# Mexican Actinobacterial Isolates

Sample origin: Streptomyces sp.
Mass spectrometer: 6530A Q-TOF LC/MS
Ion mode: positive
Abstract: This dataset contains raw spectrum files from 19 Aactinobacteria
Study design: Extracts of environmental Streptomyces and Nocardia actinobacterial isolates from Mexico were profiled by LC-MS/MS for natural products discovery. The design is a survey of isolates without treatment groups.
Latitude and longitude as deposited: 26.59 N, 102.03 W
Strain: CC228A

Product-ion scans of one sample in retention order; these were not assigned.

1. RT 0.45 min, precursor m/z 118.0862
mz	Abund
118.0853	100
72.0775	40
87.5239	4

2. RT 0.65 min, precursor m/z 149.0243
mz	Abund
89.9297	100
112.9547	48
65.0377	32
98.9584	18

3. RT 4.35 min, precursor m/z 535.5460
mz	Abund
417.6790	100
219.2002	32
125.0949	26
281.0385	17
431.0833	7
375.0318	5
85.1015	4
83.8848	4
219.2583	3

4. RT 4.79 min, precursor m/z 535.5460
mz	Abund
87.0422	100
135.1117	30
107.0792	24
135.4014	4

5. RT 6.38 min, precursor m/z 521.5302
mz	Abund
163.1573	100
57.0680	40
327.0864	34
298.1250	32
332.8459	31
391.7848	25
85.0939	18
111.0748	18

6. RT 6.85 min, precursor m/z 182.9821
mz	Abund
56.9440	100
97.9610	47
109.9666	27
114.0876	23
141.9536	22
113.0226	16
114.1163	7
65.0828	6

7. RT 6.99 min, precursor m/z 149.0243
mz	Abund
107.9278	100
121.1914	84
71.9277	24

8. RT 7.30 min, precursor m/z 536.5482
mz	Abund
57.0699	100
69.0751	53
85.0975	26
85.0633	16
225.8578	3
361.1052	3

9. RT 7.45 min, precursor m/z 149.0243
mz	Abund
113.7506	100
79.0491	13
121.0291	3

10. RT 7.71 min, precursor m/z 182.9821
mz	Abund
97.9687	100
147.0345	33
56.9407	20
69.0267	5

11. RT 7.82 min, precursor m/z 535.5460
mz	Abund
416.0793	100
67.0533	33
83.0834	21
233.9671	19
55.0562	16
341.0121	14
153.1169	13
167.1485	13
267.0067	8
95.0872	6
468.1800	4

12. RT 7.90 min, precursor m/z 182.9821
mz	Abund
97.9669	100
100.9287	51
71.0845	12
56.9440	5
142.0627	4

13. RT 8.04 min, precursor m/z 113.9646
mz	Abund
72.9356	100
72.9864	5

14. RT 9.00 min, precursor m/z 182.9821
mz	Abund
97.9674	100
141.9528	28
57.0691	22
95.0789	16
137.0878	11
99.8669	4
97.9370	3
98.0363	3

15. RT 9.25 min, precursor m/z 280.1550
mz	Abund
121.0618	100
107.0838	46
57.0339	26
118.0850	24
280.1589	15

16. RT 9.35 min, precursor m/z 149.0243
mz	Abund
149.0207	100
83.0436	25
121.0271	11

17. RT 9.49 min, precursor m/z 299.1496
mz	Abund
135.0743	100
110.9780	63
266.8412	22
71.0824	20
199.1618	5
57.0717	5

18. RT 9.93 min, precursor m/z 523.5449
mz	Abund
83.0470	100
57.0646	44
72.0897	16
160.0294	11
453.8481	9

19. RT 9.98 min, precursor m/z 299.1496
mz	Abund
135.0793	100
91.0543	69
57.0302	34
107.0867	33
83.0516	20
115.0410	13
143.0982	12
111.0402	12
81.0338	11
171.1255	5
69.0330	5

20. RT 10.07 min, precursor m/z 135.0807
mz	Abund
107.0828	100
91.3061	14
90.7687	9
90.6868	5

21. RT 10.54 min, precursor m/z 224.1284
mz	Abund
60.0413	100
55.0534	93
182.0852	55
151.0706	20
188.1117	15

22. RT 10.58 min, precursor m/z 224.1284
mz	Abund
121.0611	100
91.0816	52
97.9420	51
141.9558	47
188.1021	35

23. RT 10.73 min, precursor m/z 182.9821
mz	Abund
97.9683	100
137.9611	19
98.9848	18
100.9478	11

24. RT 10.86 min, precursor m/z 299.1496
mz	Abund
69.0316	100
135.0804	55
57.0360	44
65.0346	34
107.0846	23
99.0394	22
111.0398	19
101.0544	14
117.0519	9
129.0448	8
99.0721	4

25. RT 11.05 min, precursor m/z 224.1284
mz	Abund
121.0627	100
60.0421	64
224.1246	17
182.0201	15
137.9649	14
95.0831	7
125.0895	5

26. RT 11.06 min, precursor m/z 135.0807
mz	Abund
91.0518	100
107.0817	10

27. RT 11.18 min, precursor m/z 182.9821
mz	Abund
97.9681	100
141.9562	24
56.9419	7
147.1097	4
141.9945	3

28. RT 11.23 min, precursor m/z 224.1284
mz	Abund
97.9684	100
147.0827	31
201.1227	10
176.1002	7

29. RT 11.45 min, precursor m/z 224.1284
mz	Abund
121.0647	100
81.0281	54
97.9654	28
224.1248	23
113.9381	16
150.0871	15
137.9637	7
176.0691	6
60.0430	6

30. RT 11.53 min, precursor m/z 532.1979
mz	Abund
237.0281	100
155.0005	60
253.0657	51
170.9966	49
182.0226	27
190.9965	26
211.0506	18
354.0963	18
185.0401	17
255.0263	17
269.0372	14
245.0569	10
283.0712	10
155.0458	5

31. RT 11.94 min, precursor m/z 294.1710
mz	Abund
121.0640	100
206.1219	16
224.1244	10
186.0974	7
171.0865	7
178.1252	6
147.0836	3
70.0602	3
189.0918	3
286.8409	2
130.0817	2

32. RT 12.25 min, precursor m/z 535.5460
mz	Abund
135.1156	100
97.0968	32
79.0567	31
123.1161	26
383.1523	17
251.1673	15
242.2902	15
252.9164	5

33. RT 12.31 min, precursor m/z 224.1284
mz	Abund
224.1313	100
145.0631	41
216.3121	20
149.5055	6
60.2646	5
139.9717	5

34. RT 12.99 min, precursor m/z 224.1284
mz	Abund
161.0911	100
206.1127	74
121.0635	51

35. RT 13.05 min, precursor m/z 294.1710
mz	Abund
121.0628	100
206.1206	52
188.1127	30
150.0912	18
68.0484	16
206.8113	15
149.0854	12
70.9468	8
224.1165	6
120.8745	5
70.0632	4
70.9865	3

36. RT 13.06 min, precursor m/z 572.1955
mz	Abund
362.0624	100
154.9677	48
181.0065	45
113.9647	42
378.0833	38
275.0739	36
91.0066	35
295.0641	32
155.0063	30
223.0225	29
194.0235	25
211.9817	23
244.0387	22
356.0759	21
343.0695	19
196.9948	15
314.0667	12
254.0210	12
242.0351	12
154.0682	10
192.1676	10
224.9999	10
211.0209	9
329.0917	9
555.8971	6
155.1419	6
237.0281	6
120.0618	5

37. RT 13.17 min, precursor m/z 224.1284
mz	Abund
121.0618	100
224.1315	61
206.1210	23
60.0428	21
163.0708	20
171.0704	10

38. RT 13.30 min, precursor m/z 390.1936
mz	Abund
224.1283	100
121.0605	28
266.9285	12
140.9090	9
139.1059	5
226.1236	2

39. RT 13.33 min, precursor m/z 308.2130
mz	Abund
121.0652	100
206.1160	39
224.1284	25
57.0702	17
188.1082	13
159.0773	11
98.0586	6
161.0957	5
145.0641	3
91.0537	3
200.1204	3
93.0680	3
147.0838	2
173.0802	2
162.0868	2
177.0897	2
146.0737	2

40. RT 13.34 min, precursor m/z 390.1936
mz	Abund
224.1274	100
167.0680	21
176.0866	12
136.0555	9
56.0474	5
224.2473	3
135.0785	3
206.1126	3
136.0854	2
